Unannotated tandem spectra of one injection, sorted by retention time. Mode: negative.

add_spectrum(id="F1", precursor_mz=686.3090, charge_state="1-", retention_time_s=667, mzs=np.array([126.905, 135.968, 312.291, 626.581, 641.576, 642.578]), intensities=np.array([12, 13, 18, 11, 100, 10]))

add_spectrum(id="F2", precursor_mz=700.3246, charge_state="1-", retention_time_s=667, mzs=np.array([126.904, 305.004, 312.292, 313.295, 456.272, 476.273, 477.280, 496.278, 516.280, 517.293, 641.573, 642.578]), intensities=np.array([6, 4, 56, 15, 9, 7, 6, 9, 7, 5, 100, 33]))

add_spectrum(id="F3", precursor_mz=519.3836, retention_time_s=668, mzs=np.array([387.275, 473.384, 474.387, 475.383]), intensities=np.array([5, 100, 34, 13]))

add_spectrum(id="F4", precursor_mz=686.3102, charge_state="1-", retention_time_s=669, mzs=np.array([312.293, 313.294, 391.017, 535.344, 626.575, 641.575, 642.570, 643.571]), intensities=np.array([27, 20, 17, 13, 30, 100, 28, 15]))

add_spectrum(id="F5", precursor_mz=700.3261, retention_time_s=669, mzs=np.array([126.905, 264.990, 285.002, 312.292, 313.293, 436.256, 476.275, 496.290, 509.366, 641.574, 642.572]), intensities=np.array([5, 11, 7, 47, 9, 5, 8, 8, 7, 100, 40]))

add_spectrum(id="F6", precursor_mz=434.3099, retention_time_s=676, mzs=np.array([139.021, 255.234]), intensities=np.array([100, 92]))

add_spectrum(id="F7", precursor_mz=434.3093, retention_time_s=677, mzs=np.array([139.022, 339.226]), intensities=np.array([100, 61]))

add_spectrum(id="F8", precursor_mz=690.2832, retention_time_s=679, mzs=np.array([284.259, 285.263, 312.295, 642.573, 643.578]), intensities=np.array([100, 28, 17, 58, 24]))

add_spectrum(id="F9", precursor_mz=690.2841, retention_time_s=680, mzs=np.array([216.831, 284.258, 285.258, 642.575, 643.570]), intensities=np.array([55, 100, 45, 64, 33]))

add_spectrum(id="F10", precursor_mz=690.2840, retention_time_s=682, mzs=np.array([284.259, 285.264, 286.268, 453.255, 642.578, 644.578]), intensities=np.array([100, 24, 20, 23, 21, 23]))

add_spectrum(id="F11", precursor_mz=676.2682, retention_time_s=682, mzs=np.array([126.904]), intensities=np.array([100]))

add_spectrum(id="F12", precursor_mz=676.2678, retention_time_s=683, mzs=np.array([126.905]), intensities=np.array([100]))

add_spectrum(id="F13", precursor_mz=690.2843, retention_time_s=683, mzs=np.array([284.261, 285.266, 642.570]), intensities=np.array([100, 33, 27]))

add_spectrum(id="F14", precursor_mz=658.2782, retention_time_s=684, mzs=np.array([593.322, 611.333]), intensities=np.array([77, 100]))

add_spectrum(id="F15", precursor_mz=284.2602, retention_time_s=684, mzs=np.array([221.067]), intensities=np.array([100]))

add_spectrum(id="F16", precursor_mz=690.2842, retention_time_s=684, mzs=np.array([284.260, 642.582]), intensities=np.array([100, 46]))

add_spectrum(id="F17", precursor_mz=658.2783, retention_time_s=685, mzs=np.array([162.986, 448.243, 612.330]), intensities=np.array([66, 83, 100]))

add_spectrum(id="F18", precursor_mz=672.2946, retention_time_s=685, mzs=np.array([284.262, 611.324, 612.335, 626.566]), intensities=np.array([100, 54, 67, 45]))

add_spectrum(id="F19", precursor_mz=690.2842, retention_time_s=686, mzs=np.array([284.259, 285.264, 642.573]), intensities=np.array([100, 13, 11]))

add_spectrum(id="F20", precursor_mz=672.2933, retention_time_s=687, mzs=np.array([284.260, 611.348]), intensities=np.array([100, 88]))

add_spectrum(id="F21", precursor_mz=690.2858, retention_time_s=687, mzs=np.array([284.260, 642.581, 688.536]), intensities=np.array([100, 16, 16]))

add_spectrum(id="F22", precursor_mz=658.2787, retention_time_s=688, mzs=np.array([611.335]), intensities=np.array([100]))

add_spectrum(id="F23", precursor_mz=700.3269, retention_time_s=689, mzs=np.array([312.292, 476.274, 476.287, 508.692, 641.577, 642.572]), intensities=np.array([60, 15, 16, 14, 100, 40]))

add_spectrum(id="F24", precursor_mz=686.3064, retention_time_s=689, mzs=np.array([476.271, 496.283, 641.573]), intensities=np.array([59, 66, 100]))

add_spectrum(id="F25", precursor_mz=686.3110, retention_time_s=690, mzs=np.array([312.290]), intensities=np.array([100]))

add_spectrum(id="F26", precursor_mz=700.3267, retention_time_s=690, mzs=np.array([118.966, 312.291, 313.290, 416.263, 476.277, 496.285, 641.576, 642.568]), intensities=np.array([18, 58, 16, 14, 34, 21, 100, 19]))

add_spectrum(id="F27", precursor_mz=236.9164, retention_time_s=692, mzs=np.array([218.899]), intensities=np.array([100]))

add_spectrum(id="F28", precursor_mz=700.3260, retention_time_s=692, mzs=np.array([264.986, 284.998, 292.103, 305.006, 312.291, 476.279, 641.575, 642.575]), intensities=np.array([12, 13, 14, 11, 100, 24, 43, 26]))

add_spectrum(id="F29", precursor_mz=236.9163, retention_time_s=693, mzs=np.array([216.908]), intensities=np.array([100]))

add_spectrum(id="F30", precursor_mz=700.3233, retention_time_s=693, mzs=np.array([312.290, 476.274, 496.281, 516.294, 641.570]), intensities=np.array([100, 22, 15, 12, 44]))

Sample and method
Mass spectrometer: Bruker timsTOF
Run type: blank
Title: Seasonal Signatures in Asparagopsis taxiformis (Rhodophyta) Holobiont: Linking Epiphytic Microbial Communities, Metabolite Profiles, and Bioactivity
